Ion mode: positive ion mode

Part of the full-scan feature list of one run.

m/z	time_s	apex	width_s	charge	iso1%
153.987	559	9.1e0	5	-	-
143.964	559	1.4e1	5	-	-
432.241	559	1.2e1	4	-	-
258.886	561	1.7e1	9	-	-
338.273	561	7.1e0	4	-	-
185.979	561	5.1e0	4	-	-
110.018	561	4.6e1	59	-	-
140.995	561	1.1e1	4	-	-
117.936	561	7.1e0	4	-	-
127.970	562	7.1e0	3	-	-
115.966	562	2.2e1	8	-	-
102.011	562	1.0e1	7	-	-
101.071	562	6.1e0	8	-	-
432.230	563	9.1e0	4	-	-
139.020	563	6.1e0	4	-	-
101.504	563	5.1e0	4	-	-
201.003	564	9.1e0	6	-	-
102.086	564	8.1e0	5	-	-
112.516	565	8.1e0	3	-	-
186.960	565	4.4e1	6	-	-
115.969	565	1.7e1	2	-	-
169.976	565	1.5e1	6	-	-
143.960	566	1.3e1	5	-	-
111.984	567	2.0e1	7	-	-
154.986	567	2.0e1	3	-	-
130.008	568	1.7e1	4	-	-
100.012	568	8.1e0	17	-	-
114.974	568	8.1e0	4	-	-
126.965	568	6.1e0	5	-	-
141.960	569	5.5e1	43	-	-
102.014	569	1.2e1	6	-	-
159.963	569	1.1e1	3	-	-
184.985	569	1.6e1	5	-	-
159.971	569	1.3e1	5	-	-
117.930	569	1.1e1	5	-	-
142.996	569	8.7e0	6	-	-
153.955	569	5.1e0	4	-	-
186.958	570	4.1e1	3	-	-
139.991	570	2.1e1	3	-	-
165.990	570	1.1e1	10	-	-
130.969	570	4.6e1	12	-	-
100.507	570	2.3e1	19	-	-
143.964	571	1.4e1	7	-	-
102.089	571	7.1e0	6	-	-
101.502	571	6.1e0	5	-	-
110.519	571	5.1e0	5	-	-
115.964	573	2.4e1	9	-	-
158.006	573	2.3e1	4	-	-
112.517	574	9.1e0	5	-	-
130.006	574	2.0e1	8	-	-
417.233	575	1.0e1	4	-	-
236.933	575	9.1e0	4	-	-
138.967	575	7.1e0	2	-	-
149.950	576	8.1e0	7	-	-
184.983	576	1.5e1	4	-	-
275.200	576	1.4e1	4	-	-
145.936	577	1.4e1	4	-	-
165.980	577	7.1e0	5	-	-
124.957	577	6.1e0	4	-	-
242.886	577	6.1e0	6	-	-
100.509	577	2.3e1	5	-	-
166.986	577	5.1e0	2	-	-
101.070	578	9.1e0	5	-	-
171.990	578	9.1e0	6	-	-
147.968	578	8.1e0	9	-	-
109.980	579	6.1e0	4	-	-
282.219	579	6.1e0	3	-	-
130.011	580	1.5e1	2	-	-
102.017	580	1.1e1	3	-	-
157.999	581	2.4e1	4	-	-
337.267	581	9.8e0	7	-	-
117.960	581	9.3e0	3	-	-
171.146	581	6.1e0	2	-	-
113.014	582	7.1e0	3	-	-
145.923	583	1.1e1	6	-	-
114.973	583	5.2e0	4	-	-
111.519	584	2.4e1	20	-	-
154.991	584	1.9e1	12	-	-
169.979	584	1.3e1	4	-	-
293.210	584	1.3e1	5	-	-
110.519	584	6.1e0	4	-	-
417.234	585	6.1e0	8	-	-
186.959	586	3.7e1	4	-	-
102.017	586	1.2e1	4	-	-
157.999	587	2.1e1	3	-	-
154.997	587	1.7e1	6	-	-
184.981	587	1.7e1	4	-	-
130.966	587	5.0e1	25	-	-
128.952	587	4.6e1	18	1	13
102.094	587	9.1e0	3	-	-
114.971	588	1.0e1	4	-	-
113.014	588	9.1e0	4	-	-
1180.146	588	5.1e0	7	-	-
165.985	588	7.2e0	7	-	-
100.509	589	1.9e1	11	-	-
953.512	589	9.1e0	5	-	-
258.888	589	1.1e1	3	-	-
1191.632	589	1.0e1	6	-	-
141.958	590	4.3e1	5	-	-
171.993	591	1.3e1	6	-	-
101.076	591	8.1e0	6	-	-
1191.350	591	7.1e0	5	-	-
115.966	592	2.3e1	7	-	-
145.926	592	1.0e1	4	-	-
102.014	593	9.6e0	8	-	-
223.984	593	6.7e0	6	-	-
159.971	594	1.2e1	6	-	-
153.979	594	1.0e1	6	-	-
111.983	594	1.8e1	8	-	-
154.991	594	1.8e1	6	-	-
100.011	594	1.3e1	3	-	-
183.081	595	4.6e1	6	-	-
117.957	595	1.0e1	5	-	-
158.003	595	3.1e1	8	-	-
171.996	596	1.1e1	6	-	-
303.877	596	8.1e0	4	-	-
241.880	597	1.7e1	4	-	-
112.955	598	1.0e1	4	-	-
153.983	598	1.0e1	5	-	-
100.510	600	2.8e1	10	-	-
115.965	600	2.5e1	18	-	-
143.959	600	1.8e1	13	-	-
159.964	600	1.2e1	4	-	-
186.959	600	4.6e1	9	-	-
130.009	600	1.7e1	2	-	-
169.974	600	1.1e1	6	-	-
100.506	601	2.4e1	11	-	-
113.015	601	1.3e1	8	-	-
101.508	601	7.6e0	4	-	-
128.952	602	4.6e1	21	-	-
241.882	602	1.1e1	4	-	-
101.009	602	6.1e0	5	-	-
165.981	603	7.1e0	4	-	-
171.993	603	1.5e1	12	-	-
145.923	605	8.1e0	4	-	-
112.962	606	1.1e1	3	-	-
460.263	607	5.4e1	4	-	-
139.988	607	2.7e1	17	-	-
318.299	608	3.0e1	5	-	-
102.014	608	8.1e0	5	-	-
130.007	608	1.3e1	13	-	-
111.519	609	2.2e1	15	-	-
114.971	609	1.0e1	9	-	-
158.003	609	2.8e1	11	-	-
182.985	611	1.3e1	4	-	-
102.093	611	1.1e1	7	-	-
135.112	612	9.0e0	5	-	-
111.520	613	2.1e1	9	-	-
165.987	613	1.1e1	5	-	-
110.516	613	9.1e0	5	-	-
112.120	613	6.1e0	4	-	-
186.959	614	3.5e1	4	-	-
102.010	614	8.1e0	5	-	-
303.900	615	7.4e0	4	-	-
100.009	615	6.1e0	7	-	-
102.015	616	1.3e1	6	-	-
144.980	616	7.2e0	5	-	-
169.977	617	1.3e1	4	-	-
113.965	617	5.6e1	115	-	-
143.961	617	1.8e1	6	-	-
113.015	617	1.4e1	12	-	-
187.966	617	5.1e0	7	-	-
186.955	618	3.1e1	4	-	-
404.331	618	6.1e0	5	-	-
728.266	619	1.2e1	3	-	-
735.297	619	1.2e1	4	-	-
673.319	619	6.9e0	5	-	-
368.144	620	5.6e1	6	-	-
139.985	620	3.0e1	11	-	-
706.822	620	2.0e1	3	-	-
336.260	620	1.8e1	5	-	-
285.124	620	1.6e1	4	-	-
741.271	620	1.3e1	2	-	-
1406.653	620	1.1e1	3	-	-
156.971	620	7.6e0	4	-	-
829.212	620	7.1e0	5	-	-
515.315	621	5.3e1	4	1	32
243.212	621	3.3e1	4	-	-
499.320	621	1.8e1	4	-	-
573.235	621	1.3e1	5	-	-
813.197	621	6.1e0	4	-	-
285.115	621	1.6e1	5	-	-
102.089	621	8.1e0	4	-	-
157.999	623	3.2e1	5	-	-
102.014	623	8.6e0	3	-	-
184.987	624	1.7e1	6	1	24
474.246	624	9.1e0	5	-	-
112.963	625	1.2e1	4	-	-
115.968	625	1.9e1	11	-	-
144.979	625	9.1e0	5	-	-
143.965	626	1.7e1	3	-	-
186.956	626	3.6e1	4	-	-
112.518	626	1.4e1	6	-	-
117.960	627	1.1e1	4	-	-
143.040	627	8.1e0	4	-	-
201.012	627	6.1e0	5	-	-
115.965	627	2.2e1	6	-	-
124.957	627	8.7e0	2	-	-
277.214	627	6.1e0	6	-	-
102.084	627	5.1e0	4	-	-
158.004	628	2.5e1	4	-	-
113.017	628	1.6e1	3	-	-
521.264	629	1.9e1	3	-	-
100.012	629	1.0e1	10	-	-
142.988	629	8.1e0	6	-	-
128.953	629	4.5e1	16	-	-
102.095	629	6.1e0	4	-	-
184.980	630	2.1e1	5	-	-
412.211	630	1.6e1	4	-	-
113.014	631	1.6e1	3	-	-
117.970	631	7.1e0	5	-	-
111.980	631	1.5e1	6	-	-
286.609	631	1.1e1	4	-	-
141.962	632	5.5e1	24	-	-
156.983	632	9.7e0	4	-	-
101.069	632	9.1e0	4	-	-
303.883	632	6.1e0	6	-	-
254.906	632	5.1e0	4	-	-
241.887	633	1.6e1	8	-	-
171.989	633	7.5e0	5	-	-
139.988	634	2.9e1	12	-	-
158.001	634	1.9e1	3	-	-
728.250	635	7.5e0	3	-	-
117.961	635	7.4e0	3	-	-
102.092	635	6.1e0	2	-	-
336.270	636	1.4e1	4	-	-
497.311	636	4.9e1	3	-	-
733.298	636	3.1e1	4	-	-
571.227	636	2.1e1	5	-	-
229.142	636	1.5e1	4	-	-
130.008	636	1.3e1	11	-	-
140.995	636	1.1e1	4	-	-
461.302	636	6.1e0	5	-	-
165.979	636	6.1e0	5	-	-
515.316	637	4.5e1	4	-	-
368.146	637	4.1e1	4	-	-
243.212	637	2.0e1	4	-	-
568.223	637	9.4e0	4	-	-
659.358	637	3.8e1	4	-	-
366.143	637	2.4e1	5	-	-
728.283	637	1.6e1	4	-	-
101.071	637	1.1e1	5	-	-
258.894	637	9.1e0	4	-	-
595.283	638	3.0e1	5	-	-
100.508	639	3.1e1	38	-	-
100.010	639	9.1e0	4	-	-
128.955	640	2.8e1	3	-	-
158.003	640	2.5e1	8	-	-
184.982	640	2.2e1	4	-	-
169.975	640	1.1e1	8	-	-
139.990	641	3.3e1	5	-	-
102.011	641	9.7e0	6	-	-
100.012	642	9.1e0	4	-	-
186.964	642	3.7e1	4	-	-
171.995	642	1.1e1	5	-	-
114.972	643	7.1e0	6	-	-
144.970	643	6.1e0	3	-	-
112.958	643	1.1e1	5	-	-
102.092	644	7.1e0	6	-	-
128.951	645	3.3e1	9	-	-
156.990	645	1.4e1	3	-	-
492.270	645	2.9e1	3	-	-
140.996	645	1.8e1	5	-	-
412.201	645	1.3e1	5	-	-
141.958	647	4.9e1	3	-	-
143.960	648	2.2e1	8	-	-
153.978	648	9.0e0	7	-	-
140.949	648	7.1e0	4	-	-
111.981	648	1.6e1	7	-	-
130.010	648	1.5e1	10	-	-
258.892	649	1.0e1	5	-	-
113.014	649	1.7e1	5	-	-
241.887	649	1.4e1	5	-	-
101.010	649	6.1e0	6	-	-
141.961	650	5.6e1	20	-	-
130.969	650	3.1e1	11	-	-
520.271	651	2.3e1	4	-	-
101.064	652	5.1e0	5	-	-
115.966	652	2.4e1	13	-	-
112.516	653	1.3e1	14	-	-
100.012	654	1.1e1	5	-	-
182.976	655	2.1e1	5	-	-
156.997	655	8.1e0	3	-	-
117.965	656	8.1e0	4	-	-
130.007	656	1.4e1	5	-	-
145.954	656	1.3e1	5	-	-
128.950	657	3.8e1	9	-	-
158.004	657	2.4e1	10	-	-
102.014	658	1.0e1	6	-	-
313.906	658	5.1e0	4	-	-
595.273	659	1.0e1	5	-	-
577.275	659	2.5e1	4	-	-
182.972	660	2.3e1	3	-	-
331.131	660	1.6e1	6	-	-
258.883	660	9.1e0	3	-	-
112.080	660	8.1e0	3	-	-
111.520	661	2.5e1	49	-	-
125.961	661	6.1e0	4	-	-
110.518	661	6.1e0	9	-	-
153.975	661	1.2e1	3	-	-
112.515	662	1.9e1	11	-	-
143.962	662	1.9e1	3	-	-
100.008	662	1.0e1	2	-	-
137.962	662	7.1e0	5	-	-
111.980	662	1.5e1	6	-	-
186.959	664	3.2e1	6	-	-
184.985	664	2.3e1	14	-	-
241.885	664	1.7e1	9	-	-
158.003	664	2.8e1	8	-	-
101.072	664	1.8e1	10	-	-
100.508	665	3.5e1	26	-	-
139.988	666	4.3e1	27	-	-
130.965	666	2.5e1	9	-	-
130.007	666	1.1e1	4	-	-
138.990	666	7.1e0	4	-	-
661.360	667	6.1e0	6	-	-
111.517	667	2.9e1	10	-	-
140.999	667	9.7e0	5	-	-
128.958	669	2.5e1	3	-	-
130.011	669	1.3e1	4	-	-
469.234	669	4.1e1	5	-	-
559.167	669	2.3e1	5	1	34
527.225	670	3.2e1	5	-	-
488.240	670	2.2e1	4	-	-
117.963	670	1.1e1	9	-	-
562.175	670	1.0e1	4	-	-
528.235	670	9.1e0	4	-	-
143.960	672	1.9e1	12	-	-
184.981	672	2.2e1	3	-	-
171.989	672	5.1e0	8	-	-
128.952	673	2.8e1	7	-	-
113.016	673	1.4e1	5	-	-
100.011	673	1.2e1	8	-	-
111.518	673	2.3e1	4	-	-
145.931	673	1.2e1	4	-	-
114.014	673	6.1e0	6	-	-
291.195	674	2.3e1	3	-	-
145.960	674	1.0e1	2	-	-
158.004	674	2.3e1	23	-	-
1353.064	674	1.0e1	3	-	-
165.985	675	1.2e1	6	-	-
101.504	675	5.1e0	5	-	-
114.965	676	8.1e0	4	-	-
101.964	676	7.1e0	5	-	-
115.965	676	2.4e1	7	-	-
112.518	676	2.1e1	4	-	-
1352.354	676	9.1e0	4	-	-
111.978	677	1.0e1	9	-	-
452.241	677	5.1e1	4	-	-
240.100	677	3.4e1	4	-	-
619.253	677	3.1e1	5	-	-
542.318	677	2.6e1	3	-	-
335.163	677	1.0e1	4	-	-
287.631	678	1.8e1	5	-	-
110.017	678	3.6e1	61	-	-
596.296	679	2.7e1	6	-	-
581.288	679	1.7e1	5	-	-
111.982	679	9.9e0	5	-	-
186.958	679	2.9e1	3	-	-
101.070	679	1.7e1	17	-	-
130.004	679	7.8e0	5	-	-
561.262	680	4.8e1	6	-	-
137.969	680	7.5e0	7	-	-
112.962	680	7.1e0	6	-	-
101.506	680	7.1e0	6	-	-
562.275	680	1.6e1	5	-	-
617.234	681	1.2e1	4	-	-
546.340	682	2.6e1	3	-	-
243.210	682	1.9e1	3	-	-
532.347	682	5.5e1	4	-	-
335.257	682	5.1e1	4	-	-
498.314	682	3.1e1	4	-	-
279.229	682	1.5e1	4	-	-
570.224	682	9.1e0	5	-	-
125.970	682	5.1e0	3	-	-
568.232	683	3.7e1	3	-	-
569.233	683	3.0e1	4	-	-
336.269	683	1.9e1	4	-	-
111.520	684	2.9e1	13	-	-
128.953	684	2.7e1	9	-	-
482.314	685	3.1e1	3	-	-
115.964	685	2.3e1	11	-	-
130.007	685	1.1e1	3	-	-
223.986	685	1.1e1	7	-	-
145.949	686	1.1e1	7	-	-
117.962	686	8.1e0	8	-	-
130.964	687	2.2e1	7	-	-
141.960	687	5.7e1	16	-	-
154.974	688	8.4e0	5	-	-
775.432	688	8.1e0	4	-	-
102.017	689	6.1e0	4	-	-
139.991	689	3.5e1	5	-	-
275.198	690	1.9e1	4	-	-
145.930	690	8.8e0	4	-	-
488.239	690	3.3e1	6	-	-
460.279	690	2.4e1	3	-	-
558.165	690	2.1e1	4	-	-
112.519	690	1.5e1	5	-	-
259.207	691	1.5e1	4	-	-
130.969	692	1.8e1	4	-	-
